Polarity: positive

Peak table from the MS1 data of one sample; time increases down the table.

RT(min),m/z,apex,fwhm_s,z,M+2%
1.32,101.025,2.5e1,4,-,-
1.33,136.064,6.0e1,3,-,-
1.33,486.114,3.9e1,3,-,-
1.33,124.038,2.5e1,5,-,-
1.33,143.037,2.5e1,6,-,-
1.33,129.022,1.9e1,3,-,-
1.34,124.042,3.9e1,3,-,-
1.34,102.056,1.2e1,7,-,-
1.34,451.049,2.9e1,4,-,-
1.34,128.961,1.5e1,4,-,-
1.34,421.085,9.1e0,3,-,-
1.37,275.996,3.2e1,4,-,-
1.37,189.040,3.0e1,4,-,-
1.37,113.967,1.4e1,4,-,-
1.37,102.096,1.3e1,7,-,-
1.39,230.995,2.8e1,7,-,-
1.40,147.075,2.4e1,9,-,-
1.40,128.956,1.5e1,5,-,-
1.41,175.033,1.7e1,5,-,-
1.42,104.056,4.0e1,5,-,-
1.42,431.954,1.2e1,3,-,-
1.43,104.053,4.7e1,4,-,-
1.44,492.189,2.5e1,6,-,-
1.44,373.974,1.0e1,5,-,-
1.45,227.022,4.3e1,3,-,-
1.45,130.967,1.3e1,5,-,-
1.46,664.129,1.6e1,3,-,-
1.46,118.087,9.5e0,7,-,-
1.47,170.019,1.8e1,3,-,-
1.47,128.950,1.0e1,3,-,-
1.48,453.000,2.7e1,6,-,-
1.48,307.089,2.0e1,5,-,-
1.48,223.077,1.1e1,5,-,-
1.50,125.026,5.7e1,6,-,-
1.50,227.019,5.3e1,4,-,-
1.50,461.977,2.2e1,4,-,-
1.50,426.013,1.9e1,8,-,-
1.50,463.995,1.6e1,5,-,-
1.50,115.037,1.2e1,3,-,-
1.51,222.064,4.3e1,5,-,-
1.51,145.047,1.6e1,3,-,-
1.51,143.037,5.0e1,8,-,-
1.51,588.067,3.4e1,5,-,-
1.51,123.010,1.7e1,6,-,-
1.51,445.985,1.3e1,4,-,-
1.52,450.982,3.4e1,5,-,-
1.52,591.091,1.1e1,4,-,-
1.53,544.082,3.9e1,9,-,-
1.53,452.991,2.0e1,5,-,-
1.54,157.016,6.5e1,8,-,-
1.54,365.113,3.2e1,5,-,-
1.54,442.979,2.7e1,3,-,-
1.54,247.128,2.5e1,6,-,-
1.54,292.962,1.1e1,5,-,-
1.55,589.078,5.1e1,5,-,-
1.55,409.028,3.9e1,4,-,-
1.55,189.125,2.5e1,4,-,-
1.55,189.041,2.0e1,9,-,-
1.55,102.092,1.9e1,24,-,-
1.55,427.030,1.4e1,6,-,-
1.56,215.017,4.7e1,7,-,-
1.56,147.032,3.9e1,4,-,-
1.56,335.950,3.7e1,9,-,-
1.56,189.130,2.2e1,4,-,-
1.56,435.992,1.5e1,4,-,-
1.56,230.992,4.7e1,3,-,-
1.57,589.072,3.2e1,5,-,-
1.57,148.064,2.6e1,5,-,-
1.57,338.188,1.8e1,4,-,-
1.58,185.950,9.5e0,5,-,-
1.60,130.969,1.8e1,3,-,-
1.62,102.092,1.9e1,24,-,-
1.63,147.082,1.5e1,5,-,-
1.64,117.939,1.2e1,7,-,-
1.65,128.958,1.9e1,4,-,-
1.66,127.039,1.3e1,3,-,-
1.67,348.079,3.9e1,8,-,-
1.67,338.090,1.7e1,3,-,-
1.68,228.970,3.3e1,4,-,-
1.68,256.132,2.2e1,6,-,-
1.69,346.128,1.7e1,4,-,-
1.70,111.009,9.9e0,5,-,-
1.72,148.060,1.5e1,6,-,-
1.73,141.961,4.8e1,23,-,-
1.74,158.969,3.2e1,5,-,-
1.74,139.009,2.1e1,3,-,-
1.75,170.084,3.5e1,4,-,-
1.76,113.965,2.5e1,9,-,-
1.76,143.959,1.4e1,5,-,-
1.77,166.065,6.5e1,9,-,-
1.77,128.951,1.9e1,7,-,-
1.78,127.036,1.1e1,4,-,-
1.78,121.066,4.7e1,4,-,-
1.78,124.051,3.9e1,6,-,-
1.79,385.094,5.2e1,3,-,-
1.79,538.136,3.6e1,3,-,-
1.79,148.065,1.6e1,5,-,-
1.80,278.574,3.8e1,3,-,-
1.81,130.968,2.0e1,6,-,-
1.81,172.066,1.8e1,4,-,-
1.81,131.052,1.2e1,5,-,-
1.81,816.284,1.1e1,4,-,-
1.82,158.964,3.6e1,11,-,-
1.84,229.158,5.4e1,12,-,-
1.84,148.054,1.8e1,6,-,-
1.84,420.194,1.5e1,4,-,-
1.86,205.126,2.5e1,3,-,-
1.87,538.141,6.3e1,4,-,-
1.87,275.571,4.6e1,4,2,-
1.87,119.050,4.5e1,4,-,-
1.87,539.152,1.6e1,5,-,-
1.87,270.070,1.0e1,5,-,-
1.88,152.058,5.8e1,4,-,-
1.88,524.209,5.6e1,4,1,-
1.88,298.575,5.5e1,3,-,-
1.88,119.053,5.3e1,4,-,-
1.88,213.984,3.8e1,3,-,-
1.88,242.564,1.2e1,4,-,-
1.89,298.572,4.6e1,3,-,-
1.89,189.961,3.9e1,5,-,-
1.89,409.094,2.7e1,4,-,-
1.90,347.063,2.1e1,5,-,-
1.92,142.054,5.3e1,5,-,-
1.92,189.127,3.1e1,3,-,-
1.92,171.049,1.2e1,5,-,-
1.92,116.073,1.1e1,3,-,-
1.92,145.930,9.5e0,2,-,-
1.93,169.016,4.7e1,4,-,-
1.95,474.225,2.1e1,2,-,-
1.96,260.164,4.9e1,5,-,-
1.96,615.173,1.3e1,3,-,-
1.97,588.115,1.6e1,3,-,-
1.97,636.102,1.3e1,4,-,-
1.98,121.066,3.0e1,4,-,-
1.99,916.331,1.8e1,3,-,-
2.00,148.065,1.2e1,4,-,-
2.00,130.965,2.7e1,8,-,-
2.00,147.079,1.2e1,3,-,-
2.01,155.008,1.4e1,3,-,-
2.01,139.019,9.9e0,4,-,-
2.02,322.085,1.9e1,4,-,-
2.03,364.071,9.8e0,4,-,-
2.04,116.073,2.8e1,5,-,-
2.04,193.132,2.5e1,3,-,-
2.09,186.963,1.8e1,5,-,-
2.09,171.118,1.7e1,4,-,-
2.09,326.181,1.4e1,3,-,-
2.09,120.088,1.1e1,3,-,-
2.09,115.968,9.1e0,8,-,-
2.11,184.062,5.1e1,3,-,-
2.11,347.130,3.3e1,3,-,-
2.11,153.019,1.8e1,4,-,-
2.11,386.000,1.4e1,3,-,-
2.11,152.058,1.4e1,3,-,-
2.12,102.094,2.1e1,17,-,-
2.12,288.198,1.7e1,4,-,-
2.12,111.020,1.4e1,4,-,-
2.12,139.023,9.7e0,4,-,-
2.13,171.033,2.1e1,4,-,-
2.15,130.054,1.3e1,6,-,-
2.16,114.977,9.6e0,4,-,-
2.19,186.957,1.8e1,5,-,-
2.20,568.151,4.7e1,3,-,-
2.20,114.971,1.3e1,6,-,-
2.21,130.971,4.1e1,10,-,-
2.22,565.146,1.2e1,2,-,-
2.22,299.083,1.1e1,3,-,-
2.22,145.930,9.7e0,4,-,-
2.24,120.089,1.1e1,6,-,-
2.25,151.102,1.9e1,5,-,-
2.26,306.040,2.7e1,3,-,-
2.27,203.144,6.3e1,3,-,-
2.28,143.960,1.3e1,3,-,-
2.29,186.961,1.7e1,4,-,-
2.30,140.048,1.6e1,3,-,-
2.31,128.955,4.9e1,25,-,-
2.31,109.028,1.5e1,4,-,-
2.32,189.127,5.4e1,2,-,-
2.33,155.005,2.3e1,5,-,-
2.35,139.034,1.5e1,6,-,-
2.36,114.975,1.3e1,7,-,-
2.37,179.048,2.2e1,3,-,-
2.38,314.187,1.5e1,6,-,-
2.38,271.080,4.2e1,5,-,-
2.39,102.096,1.9e1,6,-,-
2.42,321.106,3.8e1,4,-,-
2.43,121.088,2.3e1,4,-,-
2.44,328.200,2.8e1,4,-,-
2.44,169.049,2.8e1,4,-,-
2.44,186.958,2.3e1,4,-,-
2.45,138.057,1.8e1,4,-,-
2.47,130.966,3.3e1,9,-,-
2.48,141.962,6.4e1,72,-,-
2.48,348.179,1.2e1,4,-,-
2.49,130.970,4.3e1,17,-,-
2.49,452.178,2.0e1,3,-,-
2.49,145.936,1.5e1,13,-,-
2.55,149.065,4.6e1,3,-,-
2.55,215.142,1.6e1,3,-,-
2.55,103.056,2.2e1,4,-,-
2.56,434.161,4.3e1,3,-,-
2.58,137.064,4.7e1,3,-,-
2.60,344.089,4.8e1,2,-,-
2.60,311.132,4.5e1,2,-,-
2.60,435.187,1.8e1,4,-,-
2.61,368.106,4.6e1,2,-,-
2.61,130.971,3.3e1,7,-,-
2.61,169.979,9.1e0,3,-,-
2.64,404.156,5.7e1,3,-,-
2.65,252.080,2.8e1,4,-,-
2.65,157.140,1.8e1,4,-,-
2.65,132.104,1.6e1,4,-,-
2.66,203.144,5.5e1,3,-,-
2.66,227.107,3.2e1,2,-,-
2.66,249.130,3.2e1,3,-,-
2.66,154.996,1.7e1,4,-,-
2.66,114.972,1.6e1,10,-,-
2.66,145.935,1.4e1,4,-,-
2.69,111.984,1.1e1,6,-,-
2.71,202.110,4.9e1,3,-,-
2.72,112.960,1.1e1,18,-,-
2.73,173.129,2.8e1,4,-,-
2.73,111.022,2.5e1,37,-,-
2.74,279.140,4.7e1,2,-,-
2.74,331.203,1.8e1,4,-,-
2.76,171.032,2.0e1,3,-,-
2.78,322.216,3.0e1,4,-,-
2.79,422.160,2.0e1,4,-,-
2.79,143.117,9.4e0,5,-,-
2.84,111.986,1.4e1,7,-,-
2.85,132.102,2.7e1,4,-,-
2.86,158.009,1.1e1,4,-,-
2.86,219.055,9.1e0,3,-,-
2.87,143.122,1.0e1,3,-,-
2.87,115.964,9.1e0,4,-,-
2.88,447.220,9.1e0,5,-,-
2.88,113.967,6.2e1,70,-,-
2.89,231.174,5.5e1,3,-,-
2.90,360.225,3.0e1,2,-,-
2.90,114.971,1.2e1,9,-,-
2.93,319.142,5.3e1,5,-,-
2.93,135.103,4.7e1,3,-,-
2.93,335.115,3.7e1,4,-,-
2.93,185.982,1.1e1,4,-,-
2.93,342.212,3.9e1,4,-,-
2.94,168.066,2.6e1,3,-,-
2.95,145.935,1.3e1,7,-,-
2.97,359.232,2.0e1,4,-,-
2.97,114.974,1.5e1,10,-,-
2.98,186.958,2.0e1,4,-,-
3.00,102.096,2.0e1,5,-,-
3.04,298.106,5.4e1,3,-,-
3.07,206.048,2.0e1,4,-,-
3.07,159.967,9.6e0,4,-,-
3.07,208.941,9.1e0,3,-,-
3.09,450.161,1.9e1,5,-,-
3.10,229.159,6.5e1,7,1,-
3.10,128.955,4.3e1,46,-,-
3.10,116.074,1.3e1,3,-,-
3.11,155.000,1.8e1,5,-,-
3.12,145.933,1.4e1,6,-,-
3.13,186.960,2.5e1,9,-,-
3.14,102.092,2.1e1,11,-,-
3.15,158.012,1.5e1,6,-,-
3.16,114.965,9.1e0,6,-,-
3.19,159.096,2.1e1,4,-,-
3.23,420.154,3.2e1,4,-,-
3.24,267.138,4.6e1,2,-,-
3.25,169.987,1.1e1,4,-,-
3.26,128.953,3.8e1,9,-,-
3.26,115.970,1.5e1,3,-,-
3.27,727.212,4.7e1,3,-,-
3.27,111.020,2.5e1,6,-,-
3.29,155.003,1.8e1,5,-,-
3.32,419.125,2.6e1,3,-,-
3.33,170.059,1.0e1,4,-,-
3.34,389.216,1.7e1,2,-,-
3.34,112.963,1.5e1,3,-,-
3.35,757.227,4.3e1,3,-,-
3.35,114.975,1.8e1,10,-,-
3.35,169.982,9.2e0,5,-,-
3.36,128.957,3.0e1,6,-,-
3.36,227.169,2.6e1,3,-,-
3.36,115.967,1.4e1,3,-,-
3.36,205.097,1.2e1,5,-,-
3.38,581.168,4.6e1,3,-,-
3.38,524.742,2.4e1,3,-,-
3.39,158.007,1.7e1,17,-,-
3.39,111.981,1.6e1,5,-,-
3.40,551.931,3.0e1,2,-,-
3.41,341.150,2.0e1,4,-,-
3.42,130.970,4.6e1,30,-,-
3.42,743.209,1.4e1,6,-,-
3.42,102.091,1.7e1,5,-,-
3.43,113.967,6.3e1,46,-,-
3.43,112.017,1.3e1,4,-,-
3.43,201.012,1.0e1,5,-,-
3.44,128.955,3.9e1,15,-,-
3.44,303.142,2.3e1,4,-,-
3.44,259.115,2.2e1,5,-,-
3.45,111.022,3.3e1,18,-,-
3.47,141.962,5.5e1,36,-,-
3.48,344.190,1.3e1,5,-,-
3.48,162.023,1.0e1,3,-,-
3.48,142.960,1.0e1,7,-,-
3.50,581.159,1.1e1,6,-,-
3.50,179.070,1.0e1,5,-,-
3.51,612.187,4.0e1,4,-,-
3.51,112.017,1.1e1,4,-,-
3.54,334.044,6.2e1,4,-,-
3.54,457.115,4.9e1,3,-,-
3.54,163.097,3.5e1,3,-,-
3.55,279.146,5.8e1,3,-,-
3.55,594.813,3.1e1,3,-,-
3.55,468.065,1.3e1,2,-,-
3.55,543.149,1.1e1,4,-,-
3.55,458.129,1.0e1,4,-,-
3.56,117.094,5.2e1,3,-,-
3.56,743.220,4.8e1,3,-,-
3.57,130.970,4.2e1,7,-,-
3.58,377.181,9.8e0,3,-,-
3.59,603.137,3.9e1,3,-,-
3.59,582.934,1.7e1,4,-,-
3.60,681.090,2.7e1,3,-,-
3.60,598.163,2.1e1,5,-,-
3.60,338.558,1.8e1,3,-,-
3.60,924.145,1.2e1,2,-,-
3.61,1215.240,5.4e1,3,-,-
3.61,318.040,3.1e1,2,-,-
3.64,130.161,3.4e1,3,-,-
3.65,369.125,2.3e1,3,-,-
3.67,128.955,4.0e1,15,-,-
3.68,293.123,4.9e1,3,-,-
3.70,147.045,4.3e1,4,-,-
3.70,359.230,1.5e1,4,-,-
3.70,731.374,9.1e0,3,-,-
3.72,145.939,1.3e1,2,-,-
3.72,115.969,1.3e1,5,-,-
3.74,186.964,2.0e1,3,-,-
3.74,457.107,1.0e1,5,-,-
3.75,474.246,1.1e1,4,-,-
3.75,556.110,1.0e1,6,-,-
3.76,100.511,1.0e1,8,-,-
3.77,409.186,4.4e1,2,-,-
3.79,1795.402,5.4e1,3,-,-
3.79,619.130,2.3e1,4,-,-
3.79,590.104,9.7e0,2,-,-
3.80,581.403,4.2e1,2,-,-
3.80,583.516,3.7e1,6,-,-
3.80,1183.301,3.0e1,4,-,-
3.80,1185.289,2.0e1,4,-,-
3.80,1159.299,1.7e1,3,-,-
3.81,603.143,5.1e1,3,-,-
3.81,1796.371,3.6e1,5,-,-
3.81,461.118,3.5e1,2,-,-
3.81,1740.460,3.2e1,3,-,-
3.81,924.649,2.2e1,5,-,-
3.81,925.176,1.3e1,4,-,-
3.81,561.126,9.2e0,4,-,-
3.81,681.086,5.7e1,5,-,-
3.82,629.143,1.9e1,5,-,-
3.82,924.133,1.5e1,3,-,-
3.83,338.552,2.7e1,5,-,-
3.83,128.958,2.6e1,4,-,-
3.83,177.059,2.1e1,2,-,-
3.83,102.095,2.0e1,22,-,-
3.84,567.186,2.5e1,2,-,-
3.84,473.257,2.2e1,5,-,-
3.84,634.580,1.5e1,5,-,-
3.85,318.039,2.3e1,6,-,-
3.85,115.965,9.1e0,4,-,-
3.86,608.120,6.5e1,3,-,-
3.86,603.132,5.7e1,3,-,-
3.86,680.080,3.6e1,3,-,-
3.86,635.084,5.5e1,7,1,-
3.86,441.134,2.2e1,3,-,-
3.86,586.535,9.1e0,3,-,-
3.86,115.965,9.1e0,4,-,-
3.87,207.143,5.4e1,3,-,-
3.87,599.616,2.0e1,3,-,-
3.87,189.129,2.0e1,5,-,-
3.87,1201.271,1.7e1,3,-,-
3.87,302.217,1.6e1,4,-,-
3.88,548.151,4.5e1,4,-,-
3.88,341.145,2.8e1,3,-,-
3.90,169.054,1.9e1,3,-,-
3.90,463.202,1.6e1,3,-,-
3.90,330.555,1.4e1,4,-,-
3.90,110.018,1.1e1,3,-,-
3.91,215.077,2.7e1,2,-,-
3.92,155.006,1.4e1,5,-,-
3.92,773.234,1.1e1,3,-,-
3.92,613.417,5.7e1,3,-,-
3.92,1245.269,1.3e1,3,-,-
3.93,1223.332,5.3e1,3,-,-
3.93,666.084,3.9e1,5,-,-
3.93,447.104,2.9e1,4,-,-
3.93,628.173,1.9e1,3,-,-
3.93,645.164,1.7e1,3,-,-
3.93,626.143,1.2e1,4,-,-
